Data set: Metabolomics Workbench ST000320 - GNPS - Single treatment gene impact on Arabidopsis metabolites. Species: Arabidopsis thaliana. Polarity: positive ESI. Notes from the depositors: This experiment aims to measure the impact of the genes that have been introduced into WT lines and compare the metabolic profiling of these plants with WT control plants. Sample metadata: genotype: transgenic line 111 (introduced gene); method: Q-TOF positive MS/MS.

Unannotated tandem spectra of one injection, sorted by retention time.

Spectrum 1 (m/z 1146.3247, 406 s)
1) (207.0360) 1011
2) (224.0726) 1028
3) (240.0179) 2773
4) (355.0662) 3887
5) (356.0699) 1161
6) (371.1034) 7964
7) (429.0793) 4692
8) (445.1160) 10000
9) (445.1731) 1713
10) (737.2934) 2915

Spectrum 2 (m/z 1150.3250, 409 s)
1) (73.0492) 2330
2) (223.7458) 2402
3) (294.9301) 7192
4) (356.0606) 10000
5) (357.0712) 3025
6) (429.0828) 4792
7) (430.0855) 4917
8) (431.0936) 4084
9) (432.0825) 2319
10) (443.1387) 3174

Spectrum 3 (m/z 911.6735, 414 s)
1) (317.2077) 989
2) (546.3287) 787
3) (587.9497) 577
4) (611.7051) 735
5) (742.8416) 550
6) (777.1349) 742
7) (796.2939) 1925
8) (814.3569) 1115
9) (827.0733) 550
10) (911.6641) 10000

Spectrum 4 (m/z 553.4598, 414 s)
1) (44.0585) 3972
2) (66.0864) 1213
3) (119.0870) 7646
4) (253.8973) 1450
5) (290.8142) 1335
6) (296.3206) 1281
7) (313.1700) 2097
8) (357.0280) 2388
9) (400.1355) 1213
10) (553.4666) 10000

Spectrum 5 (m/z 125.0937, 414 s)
1) (42.0334) 10000
2) (57.0497) 3525
3) (83.9707) 1010
4) (99.1208) 675

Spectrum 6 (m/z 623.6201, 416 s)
1) (59.0600) 10000
2) (82.9801) 1252
3) (105.0739) 1909
4) (123.1136) 2644
5) (294.9002) 743
6) (296.3057) 2048
7) (320.0893) 782
8) (466.2479) 1438
9) (533.3702) 757
10) (587.5847) 635

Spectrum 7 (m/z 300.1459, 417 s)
1) (45.0336) 3904
2) (89.0674) 1942
3) (93.0610) 1825
4) (106.0672) 1221
5) (147.0233) 1825
6) (158.9249) 1165
7) (199.0270) 1528
8) (200.9537) 790
9) (282.1154) 1005
10) (300.1433) 10000

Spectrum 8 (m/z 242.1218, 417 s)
1) (93.0533) 2349
2) (106.0629) 10000
3) (106.1016) 1619
4) (134.0431) 4365
5) (138.0906) 3528
6) (138.1290) 921
7) (146.9923) 1050
8) (168.0601) 867
9) (211.2538) 1415
10) (242.1181) 4180

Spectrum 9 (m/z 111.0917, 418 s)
1) (54.0363) 920
2) (54.0513) 1157
3) (56.0503) 4714
4) (56.0784) 747
5) (70.0691) 2783
6) (81.0439) 3555
7) (83.0644) 1537
8) (96.0672) 10000
9) (96.1134) 1224
10) (111.0899) 5562

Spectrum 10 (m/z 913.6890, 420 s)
1) (232.0930) 1178
2) (304.1822) 683
3) (434.2936) 790
4) (458.1705) 1157
5) (517.9534) 1331
6) (686.1196) 1010
7) (843.2429) 901
8) (908.8129) 1198
9) (910.0140) 828
10) (913.6800) 10000

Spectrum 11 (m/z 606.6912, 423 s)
1) (199.9064) 421
2) (234.9332) 2993
3) (256.8176) 953
4) (256.8589) 549
5) (419.1779) 474
6) (422.2174) 400
7) (439.6734) 922
8) (485.2285) 1254
9) (500.3990) 414
10) (606.6906) 10000

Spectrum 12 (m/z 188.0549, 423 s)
1) (43.0522) 7490
2) (59.0706) 2603
3) (70.0047) 1442
4) (92.0521) 3467
5) (93.0575) 9512
6) (93.0882) 1825
7) (106.0629) 3293
8) (144.0755) 9136
9) (170.0428) 10000
10) (188.0540) 5762

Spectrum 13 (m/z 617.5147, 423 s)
1) (200.9866) 550
2) (298.2870) 499
3) (354.8964) 1658
4) (354.9441) 742
5) (489.6566) 773
6) (489.7923) 830
7) (505.0366) 497
8) (517.5439) 494
9) (614.9065) 622
10) (617.5234) 10000

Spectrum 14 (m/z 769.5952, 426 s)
1) (125.1301) 1677
2) (255.9858) 728
3) (282.0652) 227
4) (434.6887) 245
5) (436.0190) 282
6) (526.7571) 244
7) (640.5649) 233
8) (652.8777) 262
9) (717.3774) 874
10) (769.5953) 10000

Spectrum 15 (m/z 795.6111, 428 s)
1) (65.8840) 748
2) (117.0942) 810
3) (233.1490) 714
4) (279.1898) 690
5) (513.3359) 657
6) (574.7507) 754
7) (623.4810) 1074
8) (791.7518) 1744
9) (791.8079) 917
10) (795.6091) 10000

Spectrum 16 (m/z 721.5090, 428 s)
1) (43.0402) 701
2) (59.0617) 10000
3) (95.9723) 410
4) (95.9994) 859
5) (145.1033) 526
6) (247.0128) 1919
7) (327.3441) 414
8) (456.3285) 467
9) (581.5499) 912
10) (661.5474) 594

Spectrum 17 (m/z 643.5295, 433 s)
1) (54.0379) 854
2) (104.9986) 950
3) (241.2025) 981
4) (303.2299) 564
5) (303.2772) 473
6) (327.7389) 762
7) (341.3033) 1912
8) (573.4524) 733
9) (587.0964) 476
10) (643.5264) 10000

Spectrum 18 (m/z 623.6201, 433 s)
1) (59.0602) 10000
2) (60.0697) 499
3) (133.0855) 588
4) (134.0885) 938
5) (134.1116) 463
6) (157.0847) 1254
7) (157.1172) 460
8) (446.1434) 423

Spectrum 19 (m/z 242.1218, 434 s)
1) (92.9402) 1333
2) (93.0577) 1616
3) (106.0632) 10000
4) (107.9497) 420
5) (134.0443) 989
6) (139.0379) 418
7) (150.0243) 468

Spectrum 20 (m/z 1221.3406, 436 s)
1) (341.0052) 5195
2) (355.0663) 10000
3) (371.0967) 3879
4) (372.0981) 3445
5) (429.0853) 3123
6) (445.1208) 9741
7) (503.0976) 3081
8) (505.0909) 3293
9) (619.2402) 3457
10) (1186.3090) 5938

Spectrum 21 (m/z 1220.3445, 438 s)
1) (281.0526) 1350
2) (282.0543) 2358
3) (297.0750) 1665
4) (355.0727) 5176
5) (355.2295) 1725
6) (371.0945) 10000
7) (371.1542) 1559
8) (429.0817) 4729
9) (445.1088) 2419
10) (503.1041) 1573

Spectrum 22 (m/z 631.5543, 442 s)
1) (84.0287) 785
2) (87.0782) 943
3) (232.7580) 745
4) (331.7880) 826
5) (333.6893) 2212
6) (343.2738) 1790
7) (348.2771) 1783
8) (546.9947) 741
9) (608.3574) 739
10) (631.5618) 10000

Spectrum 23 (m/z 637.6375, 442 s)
1) (45.0467) 3872
2) (273.2241) 1488
3) (309.3223) 6401
4) (310.3071) 2883
5) (311.3172) 1200
6) (327.3344) 3635
7) (364.8862) 1124
8) (482.5533) 1353
9) (593.6098) 10000
10) (593.6870) 1359

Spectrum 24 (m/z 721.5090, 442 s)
1) (42.0384) 873
2) (59.0634) 10000
3) (357.3219) 917
4) (531.1830) 836
5) (535.8278) 671
6) (561.5229) 1475
7) (656.0792) 1479
8) (663.4672) 2087
9) (663.5176) 712
10) (690.7638) 992

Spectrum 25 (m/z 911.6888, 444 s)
1) (133.0866) 3771
2) (173.1292) 3274
3) (221.1494) 5745
4) (335.2623) 3658
5) (597.4852) 10000
6) (615.5213) 3875
7) (616.4933) 9378
8) (875.7290) 3353
9) (876.7100) 5384
10) (894.7524) 3975

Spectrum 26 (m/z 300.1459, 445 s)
1) (45.0369) 5322
2) (45.0717) 794
3) (73.9480) 854
4) (93.0602) 3550
5) (106.0649) 10000
6) (120.9585) 708
7) (240.9830) 942
8) (270.0942) 1422
9) (287.8279) 1013
10) (295.3567) 997

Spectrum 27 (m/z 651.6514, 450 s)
1) (59.0618) 10000
2) (177.1217) 801
3) (226.9533) 930
4) (305.1636) 1064
5) (309.3526) 1024
6) (428.7094) 630
7) (524.5052) 1465
8) (593.5822) 941
9) (595.4014) 476
10) (634.4863) 531

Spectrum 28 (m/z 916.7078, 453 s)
1) (123.1252) 245
2) (364.1793) 1074
3) (557.2506) 337
4) (609.5416) 288
5) (636.4487) 613
6) (638.8783) 294
7) (688.7119) 280
8) (736.2025) 286
9) (804.5845) 311
10) (916.7043) 10000

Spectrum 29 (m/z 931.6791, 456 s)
1) (206.1010) 619
2) (222.8582) 2462
3) (239.0612) 767
4) (386.0264) 571
5) (470.5480) 563
6) (544.2545) 945
7) (708.0048) 566
8) (738.4910) 3379
9) (863.6351) 1580
10) (931.6837) 10000

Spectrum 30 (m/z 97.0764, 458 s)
1) (54.0386) 3362
2) (56.0485) 10000
3) (93.0407) 505
4) (97.0740) 5830

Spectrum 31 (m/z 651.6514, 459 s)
1) (59.0600) 10000
2) (124.9421) 1479
3) (192.8769) 475
4) (269.2209) 543
5) (309.3252) 1272
6) (309.3852) 456
7) (411.6852) 490
8) (468.6963) 464
9) (478.3708) 763
10) (607.4412) 459

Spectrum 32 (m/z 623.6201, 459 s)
1) (42.0371) 1068
2) (42.9809) 1061
3) (59.0647) 10000
4) (105.0645) 3018
5) (128.9479) 2830
6) (216.9257) 1907
7) (271.0359) 1788
8) (282.2691) 2537
9) (550.7241) 1119
10) (618.1725) 916

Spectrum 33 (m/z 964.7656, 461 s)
1) (169.0913) 315
2) (269.1926) 206
3) (382.3805) 265
4) (463.2845) 1018
5) (556.8411) 387
6) (685.5638) 229
7) (830.8116) 195
8) (868.5128) 265
9) (920.3786) 176
10) (964.7614) 10000

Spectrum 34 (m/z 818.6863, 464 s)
1) (43.0530) 1338
2) (107.0818) 1783
3) (451.3146) 1058
4) (491.3792) 10000
5) (521.4143) 6919
6) (524.4396) 1382
7) (629.5484) 4141
8) (630.5416) 1530
9) (783.6363) 1405
10) (818.6973) 1492

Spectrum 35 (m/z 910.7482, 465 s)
1) (165.1556) 3789
2) (171.1128) 2450
3) (179.1747) 2148
4) (241.1918) 3525
5) (261.2191) 3142
6) (595.4565) 5435
7) (599.5007) 7300
8) (809.6767) 3013
9) (828.8915) 2030
10) (875.6990) 10000

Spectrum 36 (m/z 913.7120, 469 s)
1) (219.2235) 3348
2) (246.2227) 2925
3) (335.2515) 8077
4) (337.2667) 6821
5) (598.4802) 3282
6) (599.5110) 6444
7) (615.4895) 3038
8) (877.7562) 10000
9) (878.7224) 8393
10) (896.7220) 6821

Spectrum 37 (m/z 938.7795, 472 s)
1) (261.2239) 3650
2) (287.2025) 1653
3) (303.2664) 1516
4) (419.3163) 2006
5) (555.4441) 1493
6) (595.4792) 5068
7) (623.5046) 1548
8) (625.5243) 9048
9) (885.7120) 1917
10) (903.7363) 10000

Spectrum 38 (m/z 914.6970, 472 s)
1) (339.2646) 439
2) (340.3083) 709
3) (403.3395) 549
4) (599.4998) 1300
5) (616.5123) 502
6) (635.4667) 928
7) (711.5865) 440
8) (878.7563) 588
9) (879.7396) 463
10) (914.6915) 10000

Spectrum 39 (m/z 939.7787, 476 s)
1) (85.1073) 2853
2) (133.1049) 2400
3) (343.2640) 3174
4) (551.4807) 2780
5) (597.4828) 6935
6) (625.5192) 4520
7) (626.5251) 4228
8) (661.4803) 2575
9) (847.0347) 3668
10) (904.7474) 10000

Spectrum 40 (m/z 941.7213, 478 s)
1) (158.9615) 453
2) (170.1673) 470
3) (315.2698) 880
4) (347.2560) 1252
5) (599.4741) 640
6) (625.5379) 641
7) (626.4975) 1030
8) (906.7431) 1110
9) (914.1954) 850
10) (941.7151) 10000

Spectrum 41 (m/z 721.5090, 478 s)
1) (59.0620) 10000
2) (72.0734) 872
3) (120.9921) 555
4) (127.9567) 411
5) (154.0125) 475
6) (481.2374) 542
7) (531.3023) 467
8) (600.2458) 608
9) (628.9442) 410

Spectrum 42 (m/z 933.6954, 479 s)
1) (59.8928) 304
2) (147.1311) 406
3) (419.3027) 441
4) (467.9466) 306
5) (525.3435) 873
6) (603.3695) 844
7) (685.0509) 498
8) (790.6902) 416
9) (922.6330) 396
10) (933.6873) 10000

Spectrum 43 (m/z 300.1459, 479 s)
1) (56.0206) 615
2) (89.0944) 617
3) (93.0788) 1075
4) (106.0624) 3901
5) (106.0959) 1022
6) (107.0480) 1877
7) (129.8639) 717
8) (180.0786) 3633
9) (215.1187) 1074
10) (300.1445) 10000

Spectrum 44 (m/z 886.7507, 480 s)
1) (123.1133) 3730
2) (261.2195) 3938
3) (327.2839) 4131
4) (571.4568) 2781
5) (573.4924) 3767
6) (595.4691) 5571
7) (597.5038) 5391
8) (706.8236) 3003
9) (833.6974) 3242
10) (851.7062) 10000

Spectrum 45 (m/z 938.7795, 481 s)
1) (177.1690) 2114
2) (231.1809) 1777
3) (261.2142) 2122
4) (271.2343) 1604
5) (486.3676) 2113
6) (583.4835) 2008
7) (597.4810) 3049
8) (623.5153) 2305
9) (625.5307) 2194
10) (903.7465) 10000

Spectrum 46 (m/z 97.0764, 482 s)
1) (56.0474) 4771
2) (82.0644) 428
3) (82.0928) 460
4) (97.0735) 10000

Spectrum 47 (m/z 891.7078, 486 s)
1) (57.0723) 302
2) (95.9227) 269
3) (319.2119) 623
4) (319.2679) 235
5) (581.1482) 363
6) (613.4818) 294
7) (680.8654) 2791
8) (681.0413) 547
9) (845.5955) 301
10) (891.7047) 10000

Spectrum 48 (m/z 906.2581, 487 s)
1) (73.0473) 1332
2) (221.0797) 3157
3) (281.0490) 2389
4) (295.0999) 1191
5) (341.0270) 1195
6) (355.0779) 5903
7) (429.0889) 10000
8) (563.0879) 1212
9) (733.4858) 1166
10) (906.2578) 2167

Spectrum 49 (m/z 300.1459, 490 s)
1) (57.0765) 4780
2) (80.0470) 1655
3) (93.0526) 5436
4) (106.0671) 10000
5) (111.1147) 1711
6) (115.0939) 3603
7) (137.0025) 2122
8) (208.0587) 1527
9) (216.1061) 2761
10) (282.1562) 1655

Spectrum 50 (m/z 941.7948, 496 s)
1) (261.2162) 867
2) (596.4675) 861
3) (597.4785) 3337
4) (598.4811) 1526
5) (625.5242) 1792
6) (626.5233) 2803
7) (627.5463) 1716
8) (628.5336) 2214
9) (905.7545) 2932
10) (906.7632) 10000

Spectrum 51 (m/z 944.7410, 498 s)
1) (145.0932) 302
2) (317.2090) 1133
3) (411.9219) 522
4) (532.3948) 328
5) (544.4358) 351
6) (627.4979) 332
7) (666.5083) 504
8) (735.0332) 307
9) (908.7395) 320
10) (944.7398) 10000

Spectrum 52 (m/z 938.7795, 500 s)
1) (109.1006) 1370
2) (231.2168) 2102
3) (259.1920) 3308
4) (323.3086) 1313
5) (593.4537) 4495
6) (627.5325) 2476
7) (628.5356) 1366
8) (643.5287) 2336
9) (903.7314) 10000
10) (904.7479) 2419

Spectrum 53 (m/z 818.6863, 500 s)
1) (109.1041) 953
2) (159.1006) 1180
3) (203.1747) 1154
4) (243.2044) 612
5) (259.2339) 817
6) (273.2576) 1018
7) (286.2409) 628
8) (383.3649) 10000
9) (384.3591) 1015
10) (401.2897) 1143

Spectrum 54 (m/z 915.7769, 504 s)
1) (133.1050) 2605
2) (345.2749) 3303
3) (377.2517) 2749
4) (425.3218) 2246
5) (597.4921) 3516
6) (600.5004) 4119
7) (602.5024) 2607
8) (879.7437) 6245
9) (880.7717) 10000
10) (897.7477) 3110

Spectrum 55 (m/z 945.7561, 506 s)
1) (321.3646) 90
2) (347.2389) 224
3) (459.7468) 145
4) (599.0142) 73
5) (624.5432) 106
6) (644.5449) 92
7) (696.6655) 85
8) (820.4037) 85
9) (941.0122) 78
10) (945.7523) 10000

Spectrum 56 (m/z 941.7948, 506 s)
1) (237.1783) 2771
2) (249.1789) 3522
3) (289.2492) 2809
4) (308.2532) 2705
5) (439.3496) 3073
6) (553.5010) 2878
7) (599.4934) 2604
8) (628.5311) 3762
9) (906.7756) 10000
10) (919.8361) 5292

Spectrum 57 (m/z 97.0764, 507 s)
1) (42.0357) 2871
2) (55.0350) 3643
3) (56.0488) 10000

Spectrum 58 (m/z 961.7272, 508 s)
1) (77.0409) 289
2) (170.0095) 417
3) (261.1053) 301
4) (443.9286) 644
5) (581.5833) 290
6) (627.5182) 1382
7) (631.5854) 1011
8) (894.6303) 607
9) (947.6880) 286
10) (961.7301) 10000

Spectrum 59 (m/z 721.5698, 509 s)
1) (59.0606) 2920
2) (213.1599) 170
3) (275.0480) 191
4) (326.3643) 210
5) (397.2762) 4231
6) (398.6892) 287
7) (647.4919) 223
8) (663.4821) 334
9) (721.5732) 10000

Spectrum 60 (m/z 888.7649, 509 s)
1) (111.1137) 3376
2) (337.2716) 2686
3) (441.8906) 2246
4) (513.4084) 2883
5) (573.4731) 3804
6) (575.5037) 5757
7) (577.5145) 4138
8) (597.4844) 7354
9) (599.5018) 3315
10) (853.7167) 10000

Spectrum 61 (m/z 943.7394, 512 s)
1) (109.1007) 1582
2) (550.4081) 863
3) (595.4691) 1294
4) (598.4962) 1732
5) (599.5056) 1986
6) (629.5272) 1624
7) (783.9585) 1105
8) (907.7527) 1035
9) (908.7833) 1210
10) (943.7339) 10000

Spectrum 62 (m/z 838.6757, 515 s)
1) (159.8849) 4725
2) (173.1529) 2873
3) (191.1797) 3311
4) (261.2228) 4103
5) (269.2041) 3189
6) (320.8708) 4004
7) (543.4332) 4416
8) (571.4636) 10000
9) (575.1782) 3277
10) (597.4880) 3320

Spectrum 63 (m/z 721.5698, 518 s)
1) (59.0615) 1637
2) (60.0838) 211
3) (135.0213) 280
4) (347.2902) 753
5) (377.9550) 653
6) (397.2724) 4116
7) (530.2167) 332
8) (634.6639) 465
9) (681.5872) 234
10) (721.5687) 10000

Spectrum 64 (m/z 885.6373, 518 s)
1) (241.2002) 432
2) (398.3715) 1038
3) (398.4369) 227
4) (555.4222) 412
5) (575.4797) 705
6) (589.4815) 231
7) (613.4709) 618
8) (849.1663) 205
9) (869.7553) 941
10) (885.6275) 10000

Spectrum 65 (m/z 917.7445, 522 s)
1) (45.0458) 10000
2) (317.2033) 585
3) (336.2686) 600
4) (573.4812) 930
5) (599.5060) 744
6) (601.5135) 1486
7) (603.5327) 555
8) (625.4998) 622
9) (881.7650) 1176
10) (882.7654) 2461

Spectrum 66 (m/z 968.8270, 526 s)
1) (45.0472) 2446
2) (69.0442) 1531
3) (260.2131) 950
4) (595.4651) 1144
5) (597.4908) 1676
6) (625.5305) 5479
7) (653.5570) 2832
8) (655.5638) 3430
9) (792.8668) 916
10) (933.7961) 10000

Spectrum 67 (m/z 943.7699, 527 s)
1) (45.0459) 1473
2) (597.4858) 2184
3) (599.4974) 2334
4) (615.4907) 1759
5) (627.5370) 3283
6) (628.5252) 2104
7) (629.5451) 2375
8) (645.5395) 1520
9) (907.7867) 2675
10) (908.7773) 10000

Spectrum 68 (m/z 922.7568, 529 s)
1) (81.0663) 432
2) (322.2433) 264
3) (445.5443) 183
4) (480.7427) 182
5) (643.5418) 429
6) (644.5120) 247
7) (767.5931) 238
8) (778.5613) 266
9) (919.6025) 185
10) (922.7588) 10000

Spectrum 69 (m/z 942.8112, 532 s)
1) (261.2182) 1790
2) (597.4839) 2515
3) (601.5314) 1742
4) (627.5187) 2408
5) (629.5480) 3318
6) (630.5494) 2683
7) (645.5555) 2393
8) (907.7644) 10000
9) (907.8925) 1611
10) (908.7694) 2186

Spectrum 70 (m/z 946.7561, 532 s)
1) (43.0565) 549
2) (151.1501) 331
3) (505.4185) 395
4) (543.4282) 380
5) (599.4683) 468
6) (628.5266) 603
7) (634.4537) 282
8) (665.5178) 369
9) (668.4991) 460
10) (946.7529) 10000

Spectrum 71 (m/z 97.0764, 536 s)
1) (42.0606) 559
2) (56.0491) 10000
3) (56.0880) 650
4) (97.0732) 5767

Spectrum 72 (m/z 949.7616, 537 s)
1) (45.0457) 567
2) (669.5475) 631
3) (762.5814) 694
4) (793.6105) 1381
5) (804.6182) 959
6) (806.6348) 583
7) (835.6412) 697
8) (849.6066) 895
9) (891.6735) 717
10) (949.7722) 10000

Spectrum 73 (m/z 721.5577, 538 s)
1) (59.0625) 10000
2) (111.0469) 706
3) (397.2672) 4910
4) (397.3135) 1086
5) (397.3717) 439
6) (420.3822) 617
7) (577.4082) 494
8) (629.4628) 416

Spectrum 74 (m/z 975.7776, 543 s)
1) (251.1199) 521
2) (477.8446) 489
3) (563.4014) 520
4) (792.6252) 717
5) (821.6274) 1438
6) (832.6415) 427
7) (877.6514) 710
8) (917.6818) 1102
9) (929.7095) 637
10) (975.7915) 10000

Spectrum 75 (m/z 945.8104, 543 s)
1) (45.0460) 4955
2) (261.2176) 3270
3) (600.5123) 5667
4) (601.5211) 3001
5) (602.5328) 2746
6) (627.5288) 3896
7) (629.5515) 6799
8) (630.5525) 4913
9) (909.7720) 6667
10) (910.7990) 10000

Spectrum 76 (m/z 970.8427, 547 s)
1) (109.1001) 818
2) (261.2212) 1225
3) (597.4919) 2301
4) (599.4924) 1017
5) (627.5344) 2068
6) (655.5665) 1688
7) (657.5715) 2281
8) (935.8166) 10000
9) (936.8007) 1113
10) (970.8314) 952

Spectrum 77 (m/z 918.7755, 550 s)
1) (45.0461) 2534
2) (243.2099) 954
3) (261.2202) 2544
4) (287.2404) 781
5) (345.2731) 801
6) (595.4708) 6260
7) (605.5477) 823
8) (623.5056) 10000
9) (883.7676) 1292
10) (901.7305) 2349

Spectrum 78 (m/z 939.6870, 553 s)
1) (259.1951) 325
2) (610.7450) 179
3) (615.5367) 124
4) (629.5392) 497
5) (643.5381) 260
6) (647.3024) 150
7) (675.0683) 260
8) (779.6524) 184
9) (920.1465) 148
10) (939.6872) 10000

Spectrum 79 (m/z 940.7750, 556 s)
1) (241.1925) 2320
2) (259.2044) 4395
3) (595.4538) 2273
4) (613.4824) 6418
5) (625.5203) 1316
6) (629.5453) 10000
7) (630.5563) 1101
8) (643.5253) 5767
9) (643.6240) 969
10) (905.7640) 4632

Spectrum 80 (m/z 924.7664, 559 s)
1) (319.2130) 280
2) (341.0170) 237
3) (480.7700) 284
4) (537.7217) 218
5) (595.5488) 174
6) (667.4825) 195
7) (740.5434) 286
8) (818.6849) 449
9) (825.6197) 224
10) (924.7635) 10000

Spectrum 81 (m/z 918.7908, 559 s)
1) (261.2224) 10000
2) (573.4719) 8062
3) (595.4777) 7271
4) (599.5108) 6006
5) (601.5179) 6167
6) (603.5446) 3977
7) (605.5453) 6089
8) (623.5051) 6689
9) (883.7793) 8828
10) (901.7164) 7681

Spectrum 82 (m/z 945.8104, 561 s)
1) (261.2137) 4692
2) (599.4835) 4413
3) (600.5094) 4712
4) (627.5436) 7221
5) (628.5461) 4860
6) (629.5400) 3855
7) (630.5495) 3551
8) (632.5612) 9909
9) (909.7858) 5105
10) (910.7852) 10000

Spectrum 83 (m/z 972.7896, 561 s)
1) (67.0520) 6484
2) (489.3443) 8752
3) (521.4059) 7345
4) (569.4573) 7222
5) (576.5074) 7720
6) (627.5345) 7892
7) (629.5457) 10000
8) (725.5873) 8519
9) (811.6873) 7800
10) (851.7130) 9281

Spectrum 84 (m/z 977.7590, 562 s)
1) (605.5515) 2764
2) (710.5460) 2676
3) (819.6152) 3741
4) (821.6180) 10000
5) (823.6495) 3837
6) (833.6492) 3202
7) (875.6989) 2636
8) (877.6685) 5272
9) (919.6962) 7145
10) (931.7341) 5565

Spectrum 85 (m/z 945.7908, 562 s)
1) (45.0450) 8812
2) (59.0592) 4555
3) (71.0472) 4208
4) (243.2153) 7512
5) (257.1820) 4844
6) (599.5067) 10000
7) (627.5114) 3965
8) (629.5323) 5347
9) (632.5737) 6661
10) (910.8035) 9395

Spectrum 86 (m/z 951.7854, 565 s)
1) (682.5487) 345
2) (795.6141) 368
3) (799.1902) 177
4) (805.5961) 186
5) (807.6819) 185
6) (808.6618) 654
7) (851.6548) 246
8) (853.6425) 243
9) (905.6830) 220
10) (951.7953) 10000

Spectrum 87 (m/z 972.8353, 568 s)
1) (395.3523) 1555
2) (521.4163) 1467
3) (599.4963) 3154
4) (601.5141) 3313
5) (629.5508) 4495
6) (645.5501) 1837
7) (655.5690) 2922
8) (657.5810) 3003
9) (659.6030) 2805
10) (937.8254) 10000

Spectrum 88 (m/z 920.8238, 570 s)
1) (45.0462) 10000
2) (69.0468) 4692
3) (575.5067) 5093
4) (577.5151) 2759
5) (603.5464) 1819
6) (605.5569) 1769
7) (629.5494) 7061
8) (630.5471) 1182
9) (646.5554) 1150
10) (885.7857) 2625

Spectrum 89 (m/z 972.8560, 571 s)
1) (521.4211) 1411
2) (599.5115) 1279
3) (601.5072) 1317
4) (627.5323) 5635
5) (629.5501) 6143
6) (629.6252) 1143
7) (630.5732) 1064
8) (657.5782) 3342
9) (660.6100) 1095
10) (937.8301) 10000

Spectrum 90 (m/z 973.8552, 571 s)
1) (600.5029) 2404
2) (602.5181) 1687
3) (627.5319) 3945
4) (628.5396) 5488
5) (629.5444) 3665
6) (630.5594) 2294
7) (657.5774) 3706
8) (658.5906) 1724
9) (937.8108) 4319
10) (938.8240) 10000

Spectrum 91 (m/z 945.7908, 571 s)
1) (69.0443) 10000
2) (575.4988) 532
3) (599.4940) 647
4) (601.5117) 884
5) (602.5103) 835
6) (603.5225) 728
7) (629.5323) 709
8) (645.5379) 1467
9) (646.5529) 1704
10) (911.8173) 939

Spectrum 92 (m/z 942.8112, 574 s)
1) (259.2040) 1854
2) (277.2172) 2544
3) (599.4910) 1785
4) (615.4938) 5933
5) (629.5425) 1863
6) (631.5607) 10000
7) (643.5284) 8408
8) (645.5457) 4565
9) (874.6823) 7661
10) (942.8064) 1593

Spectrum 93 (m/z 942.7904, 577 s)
1) (241.1906) 922
2) (259.2102) 890
3) (277.2207) 1332
4) (557.4634) 2325
5) (615.4967) 6208
6) (631.5629) 10000
7) (643.5285) 5396
8) (644.5380) 1148
9) (874.6953) 1423
10) (907.7690) 2989

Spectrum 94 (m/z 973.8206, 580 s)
1) (45.0453) 10000
2) (627.5321) 4933
3) (628.5432) 9124
4) (631.5691) 4751
5) (645.5329) 4030
6) (646.5326) 3730
7) (659.5907) 3625
8) (660.5959) 3400
9) (937.8353) 6567
10) (938.8293) 7190

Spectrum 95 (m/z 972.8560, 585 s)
1) (90.9735) 1561
2) (261.2196) 2874
3) (501.3864) 1232
4) (618.5345) 1139
5) (627.5316) 10000
6) (628.5383) 1135
7) (645.5566) 1433
8) (659.5976) 6421
9) (937.8179) 5786
10) (937.9214) 1510

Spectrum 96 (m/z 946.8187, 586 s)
1) (243.2028) 4543
2) (389.2870) 4880
3) (599.4926) 4155
4) (601.5179) 10000
5) (627.5308) 4951
6) (629.5560) 6377
7) (631.5794) 5757
8) (633.5719) 4097
9) (651.5330) 7505
10) (911.8052) 9570

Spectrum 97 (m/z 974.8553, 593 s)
1) (120.9890) 2771
2) (121.0506) 8389
3) (261.2131) 4038
4) (603.5242) 2888
5) (629.5503) 10000
6) (630.5516) 3145
7) (657.5758) 5903
8) (659.5817) 2898
9) (676.5909) 3823
10) (939.8418) 6567

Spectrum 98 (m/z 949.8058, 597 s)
1) (45.0460) 10000
2) (69.0456) 1074
3) (95.0837) 1041
4) (604.5540) 850
5) (623.4901) 1119
6) (625.5134) 1691
7) (626.5210) 933
8) (629.5394) 2900
9) (652.5375) 1104
10) (653.5293) 1128

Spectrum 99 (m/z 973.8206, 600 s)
1) (69.0462) 10000
2) (151.1180) 683
3) (601.5123) 1049
4) (629.5461) 1472
5) (630.5589) 941
6) (645.5582) 2776
7) (646.5494) 1048
8) (661.6136) 747
9) (673.5619) 903
10) (674.5693) 1026

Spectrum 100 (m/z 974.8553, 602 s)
1) (69.0455) 10000
2) (263.2358) 938
3) (627.5468) 934
4) (629.5481) 4470
5) (630.5493) 1130
6) (657.5851) 1162
7) (659.5977) 1086
8) (673.5670) 1070
9) (938.8123) 1081
10) (939.8333) 3152

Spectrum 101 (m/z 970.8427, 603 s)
1) (175.1087) 2441
2) (259.2032) 1714
3) (277.2177) 5410
4) (583.6837) 1505
5) (585.4727) 1331
6) (625.5255) 2222
7) (643.5364) 10000
8) (659.5908) 3040
9) (902.7264) 3760
10) (935.8282) 2998

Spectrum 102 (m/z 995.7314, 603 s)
1) (45.0431) 449
2) (88.0722) 1605
3) (89.1073) 459
4) (323.0633) 571
5) (927.2487) 578
6) (927.7473) 10000
7) (928.7461) 1234

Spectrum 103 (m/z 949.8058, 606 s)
1) (45.0457) 10000
2) (81.0712) 2886
3) (595.4713) 2344
4) (596.4743) 2354
5) (597.4891) 1704
6) (598.5040) 1753
7) (652.5328) 1981
8) (653.5515) 5225
9) (654.5513) 2462
10) (949.8040) 4685

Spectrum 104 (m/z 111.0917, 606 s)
1) (42.0359) 1566
2) (55.0388) 1250
3) (55.0529) 1708
4) (56.0512) 2659
5) (81.0447) 3303
6) (83.0588) 1328
7) (95.0593) 1604
8) (96.0368) 983
9) (96.0703) 10000
10) (111.0944) 1626

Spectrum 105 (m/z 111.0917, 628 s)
1) (42.0360) 2756
2) (55.0486) 3318
3) (56.0484) 1536
4) (69.0553) 3765
5) (81.0428) 10000
6) (81.0661) 1810
7) (83.0587) 7329
8) (83.0816) 2646
9) (96.0688) 9849
10) (111.0940) 5454

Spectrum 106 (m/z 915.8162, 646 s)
1) (55.0557) 652
2) (59.0344) 959
3) (59.0604) 10000
4) (95.0795) 910
5) (590.5323) 776
6) (615.5244) 1154
7) (616.5220) 794
8) (629.5700) 652
9) (845.7515) 552
10) (862.1644) 629

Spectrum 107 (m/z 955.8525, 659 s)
1) (45.0458) 2866
2) (627.5355) 10000
3) (628.5366) 7246
4) (629.5544) 9238
5) (630.5563) 7549
6) (657.5812) 5488
7) (658.5895) 5664
8) (937.8323) 922
9) (938.8317) 3777
10) (955.8536) 3262

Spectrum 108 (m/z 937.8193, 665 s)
1) (159.9450) 901
2) (261.2176) 1362
3) (436.1323) 1431
4) (625.4763) 879
5) (627.5046) 1177
6) (672.0717) 895
7) (727.7768) 1150
8) (766.2556) 868
9) (868.8203) 988
10) (937.8208) 10000

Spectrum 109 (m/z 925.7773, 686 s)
1) (71.0801) 2526
2) (97.0957) 2779
3) (195.0292) 2390
4) (261.2143) 4328
5) (597.4941) 4196
6) (598.4948) 10000
7) (599.5073) 3358
8) (627.5376) 2885
9) (629.5546) 9993
10) (908.7762) 3850

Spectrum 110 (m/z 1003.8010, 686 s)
1) (60.0793) 637
2) (116.1083) 754
3) (294.7448) 658
4) (307.0506) 726
5) (395.7393) 1002
6) (528.3032) 911
7) (935.8116) 8467
8) (936.0155) 635
9) (936.7890) 901
10) (1003.8012) 10000

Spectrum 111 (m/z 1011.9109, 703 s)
1) (45.0468) 6055
2) (599.5034) 5576
3) (600.5071) 3459
4) (627.5379) 6709
5) (628.5398) 5762
6) (685.6137) 6382
7) (713.6456) 7788
8) (714.6479) 10000
9) (994.8937) 8101
10) (1011.9178) 6729

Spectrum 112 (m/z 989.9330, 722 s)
1) (603.5322) 6182
2) (604.5374) 4373
3) (631.5698) 3191
4) (632.5750) 3159
5) (661.6072) 2598
6) (662.6137) 2251
7) (689.6427) 9878
8) (690.6465) 10000
9) (691.6634) 1820
10) (989.9344) 4158

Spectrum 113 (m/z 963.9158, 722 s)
1) (577.5168) 7559
2) (605.5523) 5479
3) (633.5789) 9668
4) (634.5854) 7466
5) (661.6116) 5508
6) (663.6257) 10000
7) (664.6287) 7764
8) (689.6445) 6465
9) (690.6436) 6055
10) (963.9102) 5454

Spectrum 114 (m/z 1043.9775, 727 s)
1) (601.5179) 3184
2) (602.5192) 2432
3) (629.5482) 10000
4) (630.5535) 4983
5) (715.6641) 5693
6) (716.6608) 4807
7) (744.6926) 2302
8) (745.7090) 4390
9) (746.7073) 4399
10) (1043.9810) 5210

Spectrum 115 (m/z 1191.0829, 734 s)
1) (349.2704) 576
2) (623.5265) 631
3) (702.8212) 709
4) (889.7863) 10000
5) (890.7919) 1814
6) (917.8164) 8618
7) (1158.0399) 496
8) (1174.0537) 6250
9) (1175.0618) 1138
10) (1191.0846) 3777

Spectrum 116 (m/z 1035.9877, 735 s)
1) (81.0675) 2827
2) (203.1880) 1552
3) (243.2030) 1913
4) (397.3834) 10000
5) (398.3797) 2253
6) (565.4898) 1154
7) (677.6250) 2856
8) (678.6240) 2155
9) (761.7072) 1202
10) (1035.9738) 1573

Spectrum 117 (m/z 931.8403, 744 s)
1) (602.5216) 2012
2) (603.5323) 6912
3) (604.5441) 10000
4) (629.5462) 1986
5) (630.5624) 2907
6) (631.5792) 3647
7) (632.5720) 3802
8) (633.5859) 4719
9) (657.5631) 2721
10) (732.5716) 1764

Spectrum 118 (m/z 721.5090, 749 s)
1) (59.0601) 10000
2) (120.9876) 1089
3) (397.2679) 2852
4) (551.3446) 650
5) (607.3831) 451
6) (689.6356) 416
